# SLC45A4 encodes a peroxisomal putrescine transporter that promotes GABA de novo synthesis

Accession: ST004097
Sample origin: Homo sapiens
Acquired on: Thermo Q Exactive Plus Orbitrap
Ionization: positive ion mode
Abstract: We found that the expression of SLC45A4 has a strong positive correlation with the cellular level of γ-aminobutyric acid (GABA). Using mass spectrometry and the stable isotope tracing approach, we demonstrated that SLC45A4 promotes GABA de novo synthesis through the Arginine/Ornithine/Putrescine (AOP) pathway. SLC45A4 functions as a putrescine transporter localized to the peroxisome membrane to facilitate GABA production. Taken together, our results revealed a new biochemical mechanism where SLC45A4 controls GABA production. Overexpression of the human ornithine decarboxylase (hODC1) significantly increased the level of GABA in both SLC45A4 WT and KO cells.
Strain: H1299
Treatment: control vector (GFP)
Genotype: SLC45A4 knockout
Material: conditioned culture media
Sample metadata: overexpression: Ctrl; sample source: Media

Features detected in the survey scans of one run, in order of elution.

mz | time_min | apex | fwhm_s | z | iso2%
215.053 | 9.49 | 4.5e4 | 4 | - | -
245.063 | 9.49 | 5.4e4 | 24 | - | -
99.045 | 9.49 | 5.0e4 | 123 | - | -
287.110 | 9.49 | 4.3e4 | 2 | - | -
388.212 | 9.49 | 4.2e4 | 5 | - | -
108.056 | 9.50 | 7.2e4 | 123 | - | -
132.066 | 9.50 | 6.5e4 | 47 | - | -
128.071 | 9.50 | 6.1e4 | 75 | - | -
392.265 | 9.51 | 9.7e4 | 20 | - | -
167.118 | 9.51 | 5.8e4 | 546 | - | -
206.103 | 9.51 | 5.7e4 | 47 | - | -
185.081 | 9.51 | 5.1e4 | 33 | - | -
208.118 | 9.51 | 4.6e4 | 40 | - | -
262.165 | 9.51 | 4.6e4 | 26 | - | -
131.082 | 9.51 | 4.5e4 | 36 | - | -
106.050 | 9.51 | 4.3e4 | 11 | - | -
206.067 | 9.51 | 7.0e4 | 525 | - | -
244.264 | 9.51 | 5.8e4 | 414 | - | -
326.196 | 9.51 | 4.5e4 | 16 | - | -
131.057 | 9.51 | 4.3e4 | 37 | - | -
158.056 | 9.52 | 6.3e4 | 34 | - | -
296.171 | 9.52 | 4.3e4 | 13 | - | -
199.046 | 9.52 | 4.7e4 | 14 | - | -
200.128 | 9.53 | 2.0e5 | 87 | - | -
195.114 | 9.53 | 1.2e5 | 509 | - | -
140.046 | 9.53 | 1.1e5 | 37 | - | -
278.862 | 9.53 | 1.1e5 | 9 | - | -
250.025 | 9.53 | 7.4e4 | 174 | - | -
164.079 | 9.53 | 7.0e4 | 379 | - | -
158.913 | 9.54 | 1.3e5 | 11 | - | -
144.935 | 9.54 | 6.0e4 | 12 | - | -
243.065 | 9.54 | 5.9e4 | 66 | - | -
119.086 | 9.54 | 5.3e4 | 67 | - | -
264.884 | 9.54 | 5.2e4 | 7 | - | -
244.227 | 9.54 | 4.7e4 | 41 | - | -
196.082 | 9.54 | 4.4e4 | 9 | - | -
150.076 | 9.54 | 4.3e4 | 34 | - | -
184.036 | 9.55 | 1.3e5 | 9 | - | -
112.076 | 9.55 | 5.1e4 | 22 | - | -
137.983 | 9.56 | 2.2e5 | 6 | - | -
183.052 | 9.56 | 1.5e5 | 43 | - | -
399.250 | 9.56 | 1.0e5 | 46 | 1 | -
133.028 | 9.56 | 7.6e4 | 6 | - | -
432.860 | 9.56 | 7.5e4 | 5 | - | -
276.196 | 9.56 | 7.1e4 | 11 | - | -
260.001 | 9.56 | 5.0e4 | 7 | - | -
210.097 | 9.56 | 4.9e4 | 29 | - | -
315.123 | 9.57 | 1.6e5 | 61 | - | -
297.218 | 9.57 | 1.3e5 | 84 | - | -
252.977 | 9.57 | 1.3e5 | 6 | - | -
237.159 | 9.57 | 8.5e4 | 12 | - | -
380.255 | 9.57 | 5.6e4 | 51 | - | -
235.951 | 9.57 | 4.7e4 | 3 | - | -
117.103 | 9.57 | 2.3e5 | 91 | - | -
382.837 | 9.57 | 1.1e5 | 8 | - | -
437.815 | 9.57 | 8.5e4 | 6 | - | -
240.906 | 9.57 | 8.5e4 | 8 | - | -
240.108 | 9.57 | 6.7e4 | 15 | - | -
442.770 | 9.57 | 5.7e4 | 5 | - | -
101.060 | 9.57 | 5.3e4 | 144 | - | -
256.264 | 9.57 | 5.2e4 | 36 | - | -
227.176 | 9.57 | 4.7e4 | 39 | - | -
294.207 | 9.58 | 1.2e5 | 48 | - | -
250.058 | 9.58 | 9.9e4 | 14 | - | -
138.030 | 9.58 | 8.7e4 | 25 | - | -
126.067 | 9.58 | 6.9e4 | 65 | - | -
203.092 | 9.58 | 4.9e4 | 40 | - | -
185.165 | 9.58 | 4.8e4 | 221 | - | -
277.974 | 9.58 | 5.6e4 | 8 | - | -
157.050 | 9.58 | 5.2e4 | 216 | - | -
154.123 | 9.58 | 4.8e4 | 23 | - | -
142.086 | 9.58 | 4.5e4 | 22 | - | -
419.316 | 9.59 | 8.4e4 | 45 | - | -
196.097 | 9.59 | 7.2e4 | 39 | - | -
284.186 | 9.59 | 6.5e4 | 69 | - | -
302.269 | 9.59 | 5.0e4 | 25 | - | -
309.218 | 9.59 | 4.9e4 | 38 | - | -
198.062 | 9.59 | 4.7e4 | 18 | - | -
280.175 | 9.59 | 4.6e4 | 12 | - | -
205.143 | 9.59 | 4.3e4 | 10 | - | -
371.316 | 9.60 | 1.2e5 | 145 | - | -
388.342 | 9.60 | 9.5e4 | 144 | - | -
259.154 | 9.60 | 8.8e4 | 73 | - | -
344.158 | 9.60 | 8.7e4 | 180 | - | -
442.147 | 9.60 | 6.0e4 | 6 | - | -
220.118 | 9.60 | 5.9e4 | 96 | - | -
256.155 | 9.60 | 5.6e4 | 114 | - | -
188.092 | 9.60 | 4.9e4 | 146 | - | -
323.197 | 9.60 | 4.6e4 | 13 | - | -
388.211 | 9.60 | 4.4e4 | 12 | - | -
350.327 | 9.60 | 4.2e4 | 19 | - | -
198.113 | 9.62 | 5.6e4 | 100 | - | -
164.921 | 9.63 | 2.2e5 | 19 | - | -
210.113 | 9.63 | 5.3e4 | 68 | - | -
184.097 | 9.63 | 4.7e4 | 19 | - | -
113.054 | 9.63 | 4.5e4 | 16 | - | -
384.795 | 9.63 | 5.2e4 | 13 | - | -
276.119 | 9.64 | 1.3e5 | 6 | - | -
249.073 | 9.64 | 1.3e5 | 22 | - | -
264.846 | 9.64 | 1.1e5 | 15 | - | -
294.155 | 9.64 | 2.2e5 | 212 | - | -
238.180 | 9.64 | 7.6e4 | 375 | - | -
179.118 | 9.64 | 5.6e4 | 120 | - | -
198.186 | 9.64 | 4.9e4 | 94 | - | -
235.154 | 9.64 | 4.6e4 | 12 | - | -
228.123 | 9.64 | 4.5e4 | 23 | - | -
344.207 | 9.64 | 4.5e4 | 14 | - | -
178.073 | 9.64 | 4.4e4 | 25 | - | -
406.280 | 9.65 | 1.8e5 | 42 | - | -
206.139 | 9.65 | 1.3e5 | 787 | - | -
361.185 | 9.65 | 1.1e5 | 217 | - | -
284.870 | 9.65 | 7.2e4 | 23 | - | -
194.154 | 9.65 | 6.4e4 | 217 | - | -
278.212 | 9.65 | 5.2e4 | 90 | - | -
215.053 | 9.65 | 5.0e4 | 7 | - | -
272.259 | 9.66 | 4.8e4 | 24 | - | -
270.279 | 9.66 | 4.7e4 | 44 | - | -
287.110 | 9.66 | 4.6e4 | 9 | - | -
162.076 | 9.66 | 1.1e5 | 48 | - | -
222.062 | 9.67 | 1.2e5 | 48 | - | -
201.037 | 9.67 | 5.5e4 | 14 | - | -
247.227 | 9.67 | 5.1e4 | 111 | - | -
166.098 | 9.68 | 5.7e4 | 403 | - | -
146.093 | 9.69 | 6.2e4 | 55 | - | -
175.108 | 9.69 | 4.5e4 | 38 | - | -
174.149 | 9.69 | 5.2e4 | 219 | - | -
123.085 | 9.70 | 5.2e4 | 92 | - | -
153.077 | 9.70 | 4.9e4 | 39 | - | -
240.131 | 9.71 | 5.1e4 | 69 | - | -
160.062 | 9.72 | 6.2e4 | 211 | - | -
274.960 | 9.72 | 5.4e4 | 21 | - | -
203.151 | 9.73 | 6.6e4 | 23 | - | -
114.067 | 9.73 | 4.4e4 | 131 | - | -
370.244 | 9.73 | 4.3e4 | 4 | - | -
481.318 | 9.74 | 5.2e4 | 10 | - | -
264.144 | 9.74 | 4.9e4 | 122 | - | -
438.380 | 9.74 | 4.5e4 | 14 | - | -
142.087 | 9.76 | 4.6e4 | 12 | - | -
395.239 | 9.79 | 4.3e4 | 13 | - | -
481.317 | 9.82 | 4.5e4 | 15 | - | -
385.091 | 9.83 | 9.1e4 | 204 | - | -
186.953 | 9.83 | 4.7e4 | 59 | - | -
127.062 | 9.83 | 4.4e4 | 48 | - | -
200.968 | 9.84 | 5.5e4 | 116 | - | -
241.148 | 9.84 | 4.5e4 | 151 | - | -
540.331 | 9.85 | 4.3e4 | 3 | - | -
228.124 | 9.86 | 4.2e4 | 3 | - | -
385.210 | 9.88 | 4.7e4 | 38 | - | -
338.108 | 9.88 | 5.3e4 | 88 | - | -
170.137 | 9.89 | 6.8e4 | 556 | - | -
262.113 | 9.90 | 4.2e4 | 46 | - | -
112.113 | 9.91 | 4.4e4 | 21 | - | -
402.117 | 9.91 | 4.4e4 | 74 | - | -
197.128 | 9.91 | 4.4e4 | 39 | - | -
365.136 | 9.94 | 2.4e5 | 345 | - | -
157.084 | 9.94 | 4.2e4 | 47 | - | -
239.089 | 9.96 | 1.0e5 | 358 | - | -
264.061 | 9.96 | 9.2e4 | 79 | - | -
172.058 | 9.96 | 6.7e4 | 360 | - | -
259.115 | 9.97 | 4.5e4 | 37 | - | -
249.050 | 9.97 | 1.5e5 | 194 | - | -
224.149 | 9.98 | 4.6e4 | 76 | - | -
393.298 | 10.01 | 5.9e4 | 218 | - | -
299.110 | 10.01 | 1.5e5 | 199 | - | -
143.118 | 10.01 | 7.4e4 | 401 | - | -
366.140 | 10.01 | 5.7e4 | 227 | - | -
287.100 | 10.03 | 5.0e4 | 189 | - | -
157.080 | 10.03 | 4.4e4 | 48 | - | -
263.013 | 10.10 | 1.7e5 | 30 | - | -
271.079 | 10.10 | 5.6e4 | 64 | - | -
438.380 | 10.10 | 4.4e4 | 11 | - | -
394.353 | 10.12 | 4.4e4 | 2 | - | -
197.128 | 10.12 | 4.3e4 | 27 | - | -
232.047 | 10.13 | 4.3e4 | 69 | - | -
163.907 | 10.13 | 4.3e4 | 35 | - | -
296.101 | 10.15 | 5.3e4 | 211 | - | -
195.155 | 10.18 | 8.9e4 | 24 | - | -
232.023 | 10.19 | 6.8e4 | 99 | - | -
481.317 | 10.19 | 5.3e4 | 34 | - | -
284.996 | 10.22 | 4.4e4 | 17 | - | -
107.967 | 10.25 | 6.4e4 | 209 | - | -
650.396 | 10.27 | 4.2e4 | 11 | - | -
230.989 | 10.33 | 1.2e5 | 70 | - | -
233.005 | 10.33 | 5.1e4 | 50 | - | -
259.105 | 10.37 | 4.5e4 | 71 | - | -
269.016 | 10.41 | 1.4e5 | 76 | - | -
224.165 | 10.41 | 4.3e4 | 12 | - | -
182.978 | 10.41 | 2.1e5 | 191 | - | -
253.045 | 10.43 | 5.4e4 | 70 | - | -
163.983 | 10.44 | 4.8e4 | 22 | - | -
254.005 | 10.45 | 1.7e5 | 74 | - | -
134.118 | 10.45 | 4.2e4 | 50 | - | -
564.360 | 10.51 | 4.5e4 | 72 | - | -
203.934 | 10.51 | 1.1e5 | 67 | - | -
205.143 | 10.53 | 4.4e4 | 63 | - | -
178.881 | 10.53 | 4.2e4 | 14 | - | -
247.034 | 10.58 | 9.5e4 | 213 | - | -
133.097 | 10.60 | 7.9e4 | 69 | - | -
197.968 | 10.60 | 4.9e4 | 49 | - | -
327.201 | 10.63 | 4.5e4 | 14 | - | -
111.017 | 10.63 | 4.3e4 | 5 | - | -
370.244 | 10.67 | 4.4e4 | 21 | - | -
335.182 | 10.68 | 6.9e4 | 200 | - | -
245.099 | 10.68 | 4.2e4 | 14 | - | -
177.039 | 10.70 | 5.2e4 | 94 | - | -
241.148 | 10.70 | 4.5e4 | 51 | - | -
296.171 | 10.71 | 4.4e4 | 2 | - | -
205.033 | 10.72 | 4.4e4 | 57 | - | -
87.067 | 10.72 | 4.7e4 | 132 | - | -
584.357 | 10.73 | 4.9e4 | 57 | - | -
235.154 | 10.73 | 4.5e4 | 59 | - | -
138.066 | 10.73 | 4.2e4 | 2 | - | -
343.039 | 10.74 | 1.0e5 | 27 | - | -
219.095 | 10.74 | 5.5e4 | 23 | - | -
301.089 | 10.74 | 5.5e4 | 14 | - | -
401.207 | 10.74 | 1.4e5 | 185 | - | -
197.101 | 10.74 | 1.2e5 | 29 | - | -
157.084 | 10.74 | 5.0e4 | 25 | - | -
309.218 | 10.74 | 5.0e4 | 105 | - | -
213.160 | 10.74 | 4.9e4 | 124 | - | -
176.117 | 10.76 | 5.0e4 | 24 | - | -
540.331 | 10.77 | 4.4e4 | 10 | - | -
372.260 | 10.77 | 4.3e4 | 42 | - | -
183.144 | 10.78 | 1.3e5 | 24 | - | -
219.110 | 10.78 | 1.2e5 | 64 | - | -
164.113 | 10.78 | 9.3e4 | 24 | - | -
146.165 | 10.78 | 8.9e4 | 35 | - | -
178.134 | 10.78 | 4.5e4 | 2 | - | -
112.113 | 10.78 | 4.3e4 | 15 | - | -
225.103 | 10.78 | 2.1e5 | 25 | - | -
361.271 | 10.78 | 6.7e4 | 21 | - | -
293.116 | 10.78 | 4.9e4 | 15 | - | -
194.147 | 10.81 | 6.5e4 | 545 | - | -
380.255 | 10.81 | 4.8e4 | 39 | - | -
433.284 | 10.81 | 4.7e4 | 9 | - | -
182.146 | 10.82 | 5.4e4 | 19 | - | -
256.264 | 10.82 | 4.2e4 | 5 | - | -
302.197 | 10.82 | 4.2e4 | 12 | - | -
89.090 | 10.83 | 5.7e4 | 43 | - | -
200.201 | 10.83 | 4.4e4 | 8 | - | -
232.047 | 10.84 | 4.6e4 | 8 | - | -
181.062 | 10.85 | 8.6e4 | 28 | - | -
177.108 | 10.85 | 5.8e4 | 30 | - | -
114.067 | 10.85 | 4.3e4 | 9 | - | -
129.114 | 10.86 | 6.7e4 | 30 | - | -
181.064 | 10.86 | 5.5e4 | 3 | - | -
584.357 | 10.86 | 5.2e4 | 2 | - | -
303.047 | 10.87 | 2.1e5 | 27 | - | -
133.099 | 10.87 | 1.6e5 | 9 | - | -
394.353 | 10.87 | 4.5e4 | 4 | - | -
134.111 | 10.88 | 2.2e5 | 32 | - | -
131.111 | 10.88 | 8.2e4 | 30 | - | -
202.118 | 10.88 | 5.2e4 | 23 | - | -
133.099 | 10.89 | 1.7e5 | 15 | - | -
112.087 | 10.90 | 9.4e4 | 38 | - | -
136.112 | 10.90 | 8.4e4 | 34 | - | -
150.125 | 10.92 | 1.5e5 | 36 | - | -
259.116 | 10.92 | 5.9e4 | 80 | - | -
198.185 | 10.93 | 4.4e4 | 9 | - | -
153.125 | 10.94 | 1.5e5 | 34 | - | -
350.327 | 10.95 | 4.8e4 | 73 | - | -
133.112 | 10.95 | 4.7e4 | 14 | - | -
108.056 | 10.95 | 4.4e4 | 10 | - | -
584.357 | 10.95 | 4.3e4 | 4 | - | -
399.178 | 10.96 | 7.0e4 | 97 | - | -
179.124 | 10.97 | 1.7e5 | 33 | - | -
395.239 | 10.97 | 4.3e4 | 21 | - | -
130.159 | 10.98 | 1.2e5 | 398 | - | -
650.396 | 10.98 | 5.8e4 | 20 | - | -
115.123 | 10.98 | 5.6e4 | 214 | - | -
540.330 | 10.98 | 5.2e4 | 5 | - | -
438.379 | 10.98 | 4.4e4 | 34 | - | -
370.244 | 10.98 | 4.4e4 | 15 | - | -
146.092 | 10.98 | 7.5e4 | 45 | - | -
160.097 | 10.98 | 5.0e4 | 6 | - | -
235.154 | 10.98 | 4.2e4 | 31 | - | -
301.098 | 11.00 | 5.5e4 | 25 | - | -
180.108 | 11.01 | 9.5e4 | 34 | - | -
481.317 | 11.01 | 5.0e4 | 52 | - | -
327.201 | 11.02 | 4.4e4 | 9 | - | -
139.087 | 11.03 | 4.8e4 | 22 | - | -
302.196 | 11.03 | 4.4e4 | 7 | - | -
114.067 | 11.04 | 4.2e4 | 3 | - | -
372.260 | 11.04 | 4.3e4 | 45 | - | -
245.099 | 11.04 | 4.2e4 | 26 | - | -
181.217 | 11.05 | 5.6e4 | 11 | - | -
540.330 | 11.08 | 4.4e4 | 3 | - | -
584.357 | 11.09 | 4.7e4 | 19 | - | -
205.033 | 11.09 | 4.4e4 | 10 | - | -
438.379 | 11.11 | 4.3e4 | 5 | - | -
207.124 | 11.13 | 4.2e4 | 27 | - | -
114.067 | 11.15 | 4.4e4 | 7 | - | -
155.076 | 11.16 | 5.2e4 | 146 | - | -
564.360 | 11.17 | 4.9e4 | 33 | - | -
158.067 | 11.17 | 4.4e4 | 9 | - | -
121.102 | 11.23 | 7.9e4 | 38 | - | -
99.045 | 11.23 | 4.8e4 | 59 | - | -
241.148 | 11.23 | 4.5e4 | 23 | - | -
140.138 | 11.23 | 8.1e4 | 35 | - | -
370.244 | 11.25 | 4.5e4 | 19 | - | -
259.105 | 11.25 | 4.3e4 | 38 | - | -
302.197 | 11.26 | 5.2e4 | 46 | - | -
250.025 | 11.26 | 4.5e4 | 39 | - | -
278.212 | 11.26 | 4.5e4 | 27 | - | -
650.396 | 11.26 | 4.3e4 | 19 | - | -
402.117 | 11.28 | 4.5e4 | 27 | - | -
140.141 | 11.29 | 6.2e4 | 39 | - | -
76.104 | 11.31 | 5.4e4 | 40 | - | -
139.087 | 11.33 | 4.4e4 | 76 | - | -
244.227 | 11.33 | 4.2e4 | 3 | - | -
584.357 | 11.37 | 4.4e4 | 3 | - | -
121.125 | 11.37 | 1.5e5 | 33 | - | -
138.129 | 11.39 | 1.7e5 | 35 | - | -
120.104 | 11.39 | 5.6e4 | 31 | - | -
267.144 | 11.39 | 4.3e4 | 35 | - | -
394.353 | 11.39 | 4.2e4 | 18 | - | -
338.108 | 11.42 | 5.1e4 | 95 | - | -
264.145 | 11.43 | 4.7e4 | 113 | - | -
133.099 | 11.48 | 4.3e4 | 3 | - | -
650.396 | 11.48 | 4.3e4 | 10 | - | -
256.155 | 11.49 | 4.6e4 | 22 | - | -
370.244 | 11.50 | 4.2e4 | 32 | - | -
148.116 | 11.51 | 1.0e5 | 26 | - | -
169.095 | 11.51 | 5.4e4 | 25 | - | -
540.331 | 11.51 | 4.6e4 | 5 | - | -
205.033 | 11.52 | 4.5e4 | 48 | - | -
123.085 | 11.53 | 4.7e4 | 53 | - | -
584.357 | 11.53 | 4.3e4 | 9 | - | -
178.134 | 11.58 | 4.4e4 | 11 | - | -
191.077 | 11.60 | 6.0e4 | 32 | - | -
540.331 | 11.62 | 4.6e4 | 7 | - | -
99.092 | 11.70 | 7.9e4 | 45 | - | -
102.092 | 11.71 | 2.3e5 | 97 | - | -
350.327 | 11.74 | 4.3e4 | 19 | - | -
177.039 | 11.75 | 4.6e4 | 24 | - | -
584.357 | 11.77 | 4.5e4 | 11 | - | -
227.176 | 11.78 | 4.6e4 | 12 | - | -
564.360 | 11.79 | 4.3e4 | 25 | - | -
250.025 | 11.83 | 4.4e4 | 4 | - | -
650.396 | 11.85 | 4.5e4 | 13 | - | -
235.154 | 11.91 | 4.4e4 | 30 | - | -
82.053 | 11.92 | 4.5e4 | 36 | - | -
186.953 | 12.04 | 4.6e4 | 65 | - | -
192.139 | 12.04 | 4.3e4 | 41 | - | -
302.197 | 12.07 | 4.5e4 | 31 | - | -
243.065 | 12.08 | 4.5e4 | 43 | - | -
337.899 | 12.11 | 6.4e4 | 46 | - | -
216.980 | 12.11 | 4.5e4 | 12 | - | -
207.018 | 12.12 | 7.3e4 | 375 | - | -
197.968 | 12.13 | 4.8e4 | 105 | - | -
198.186 | 12.19 | 4.3e4 | 76 | - | -
244.094 | 12.21 | 1.9e5 | 221 | - | -
178.073 | 12.21 | 4.2e4 | 4 | - | -
438.380 | 12.22 | 4.3e4 | 74 | - | -
179.118 | 12.25 | 5.3e4 | 88 | - | -
628.383 | 12.40 | 6.0e4 | 15 | - | -
584.357 | 12.42 | 5.4e4 | 39 | - | -
503.331 | 12.42 | 5.0e4 | 33 | - | -
215.125 | 12.43 | 8.7e4 | 189 | - | -
650.396 | 12.43 | 4.9e4 | 42 | - | -
153.103 | 12.46 | 4.6e4 | 105 | - | -
309.218 | 12.49 | 4.9e4 | 97 | - | -
451.288 | 12.50 | 4.3e4 | 15 | - | -
395.239 | 12.51 | 4.2e4 | 39 | - | -
540.331 | 12.52 | 5.8e4 | 20 | - | -
446.260 | 12.52 | 4.4e4 | 54 | - | -
163.907 | 12.52 | 4.2e4 | 16 | - | -
245.100 | 12.54 | 4.3e4 | 26 | - | -
327.201 | 12.61 | 4.5e4 | 46 | - | -
177.039 | 12.62 | 5.8e4 | 64 | - | -
564.360 | 12.62 | 5.2e4 | 67 | - | -
429.275 | 12.62 | 4.6e4 | 19 | - | -
628.383 | 12.62 | 4.7e4 | 2 | - | -
253.045 | 12.64 | 5.3e4 | 128 | - | -
186.996 | 12.65 | 6.5e4 | 53 | - | -
267.121 | 12.65 | 4.3e4 | 7 | - | -
146.165 | 12.67 | 1.5e5 | 14 | - | -
156.949 | 12.67 | 6.8e4 | 100 | - | -
87.067 | 12.67 | 5.9e4 | 55 | - | -
152.203 | 12.67 | 4.5e4 | 4 | - | -
433.284 | 12.67 | 4.2e4 | 21 | - | -
205.033 | 12.68 | 4.2e4 | 38 | - | -
240.131 | 12.68 | 4.6e4 | 63 | - | -
197.128 | 12.68 | 4.5e4 | 85 | - | -
224.150 | 12.69 | 4.6e4 | 21 | - | -
150.113 | 12.70 | 4.7e4 | 83 | - | -
611.944 | 12.71 | 6.0e4 | 2 | - | -
134.118 | 12.71 | 5.0e4 | 65 | - | -
119.086 | 12.71 | 5.3e4 | 149 | - | -
591.939 | 12.71 | 4.4e4 | 2 | - | -
252.189 | 12.73 | 5.6e4 | 533 | - | -
628.383 | 12.75 | 4.4e4 | 4 | - | -
200.023 | 12.76 | 1.3e5 | 47 | - | -
241.050 | 12.76 | 1.0e5 | 48 | - | -
302.197 | 12.76 | 4.3e4 | 35 | - | -
414.270 | 12.80 | 4.4e4 | 40 | - | -
248.170 | 12.80 | 4.4e4 | 37 | - | -
173.079 | 12.81 | 2.0e5 | 196 | - | -
233.100 | 12.81 | 8.0e4 | 194 | - | -
163.907 | 12.82 | 4.3e4 | 19 | - | -
